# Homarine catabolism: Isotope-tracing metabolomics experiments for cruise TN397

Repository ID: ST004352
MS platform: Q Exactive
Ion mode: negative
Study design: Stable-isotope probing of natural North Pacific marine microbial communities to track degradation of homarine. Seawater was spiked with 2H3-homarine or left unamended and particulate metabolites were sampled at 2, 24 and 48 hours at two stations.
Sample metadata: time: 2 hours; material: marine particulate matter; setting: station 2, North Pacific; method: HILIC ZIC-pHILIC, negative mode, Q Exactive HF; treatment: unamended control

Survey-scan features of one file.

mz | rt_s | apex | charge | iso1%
214.0802 | 325 | 1.1e5 | - | -
134.8644 | 325 | 6.5e4 | - | -
191.0567 | 325 | 6.5e4 | - | -
137.9396 | 326 | 4.5e5 | - | -
117.0910 | 326 | 6.7e4 | - | -
179.0568 | 326 | 5.2e4 | - | -
189.0889 | 326 | 4.6e4 | - | -
78.9177 | 327 | 6.9e4 | - | -
134.0544 | 327 | 4.5e4 | - | -
248.9013 | 327 | 4.2e4 | - | -
61.0271 | 329 | 1.1e5 | - | -
211.9119 | 329 | 4.9e4 | - | -
76.0028 | 330 | 1.4e5 | - | -
199.1699 | 330 | 6.2e4 | - | -
141.0660 | 330 | 5.5e4 | - | -
119.0341 | 330 | 4.5e4 | - | -
143.0353 | 331 | 9.4e4 | - | -
68.0242 | 331 | 8.5e4 | - | -
93.0190 | 331 | 5.5e4 | - | -
139.0615 | 331 | 4.5e4 | - | -
187.0981 | 331 | 4.1e4 | - | -
171.1384 | 332 | 6.9e4 | - | -
248.7663 | 332 | 5.5e4 | - | -
228.0890 | 332 | 4.8e4 | - | -
61.0174 | 333 | 4.2e5 | - | -
235.9535 | 333 | 6.7e4 | - | -
200.0573 | 333 | 4.6e4 | - | -
159.0304 | 333 | 4.0e4 | - | -
152.0014 | 334 | 5.2e4 | - | -
187.0731 | 335 | 6.8e4 | - | -
82.9598 | 336 | 6.6e4 | - | -
136.9475 | 336 | 5.6e4 | - | -
193.0725 | 336 | 4.8e4 | - | -
129.0547 | 336 | 4.5e4 | - | -
137.0540 | 336 | 4.4e4 | - | -
158.0544 | 336 | 4.2e4 | - | -
93.0276 | 337 | 7.5e4 | - | -
196.0624 | 337 | 5.4e4 | - | -
73.0157 | 338 | 1.1e5 | - | -
94.0036 | 338 | 8.5e4 | - | -
154.0613 | 338 | 8.1e4 | - | -
119.0350 | 338 | 7.6e4 | - | -
149.0541 | 338 | 7.2e4 | - | -
97.0032 | 338 | 5.2e4 | - | -
116.0342 | 338 | 4.1e4 | - | -
139.9371 | 339 | 8.2e4 | - | -
96.0192 | 339 | 5.9e4 | - | -
96.9763 | 340 | 3.5e5 | - | -
78.9657 | 340 | 4.5e4 | - | -
182.0466 | 341 | 5.4e4 | - | -
137.0709 | 341 | 4.0e4 | - | -
76.9868 | 342 | 5.0e5 | - | -
77.9684 | 342 | 6.1e4 | - | -
188.0572 | 343 | 1.1e5 | - | -
140.9853 | 343 | 6.7e4 | - | -
211.0733 | 343 | 5.0e4 | - | -
227.2014 | 343 | 4.4e4 | - | -
137.9396 | 344 | 4.5e5 | - | -
126.0299 | 344 | 6.1e4 | - | -
91.0389 | 344 | 5.2e4 | - | -
96.0443 | 344 | 5.1e4 | - | -
213.0891 | 345 | 1.0e5 | - | -
154.9465 | 345 | 8.7e4 | - | -
346.8719 | 345 | 4.2e4 | - | -
115.0502 | 347 | 7.4e4 | - | -
130.9302 | 349 | 4.4e4 | - | -
214.0805 | 350 | 8.6e4 | - | -
238.1277 | 350 | 7.4e4 | - | -
132.0194 | 350 | 4.9e4 | - | -
215.0093 | 351 | 5.6e4 | - | -
562.8741 | 351 | 4.9e4 | - | -
85.0031 | 353 | 4.8e4 | - | -
134.8642 | 353 | 4.4e4 | - | -
228.0697 | 354 | 5.2e4 | - | -
151.0504 | 355 | 5.3e4 | - | -
116.0342 | 355 | 4.5e4 | - | -
129.0548 | 355 | 4.4e4 | - | -
227.2014 | 356 | 4.0e4 | - | -
139.0615 | 357 | 7.0e4 | - | -
103.0290 | 357 | 5.7e4 | - | -
188.0572 | 357 | 7.3e4 | - | -
97.0032 | 357 | 5.6e4 | - | -
164.0570 | 357 | 5.6e4 | - | -
172.9572 | 358 | 2.3e5 | - | -
143.1068 | 358 | 1.4e5 | - | -
61.0361 | 358 | 1.0e5 | - | -
214.0806 | 359 | 8.4e4 | - | -
61.0368 | 359 | 7.6e4 | - | -
82.9598 | 359 | 6.0e4 | - | -
336.3276 | 360 | 6.2e4 | - | -
96.9686 | 361 | 4.5e5 | - | -
108.0192 | 361 | 4.1e5 | - | -
108.0385 | 361 | 2.3e5 | - | -
84.0192 | 361 | 2.2e5 | - | -
112.0396 | 361 | 2.0e5 | - | -
225.0891 | 361 | 2.0e5 | - | -
179.0567 | 361 | 1.7e5 | - | -
146.0544 | 361 | 1.3e5 | - | -
117.0197 | 361 | 1.3e5 | - | -
196.0624 | 361 | 1.1e5 | - | -
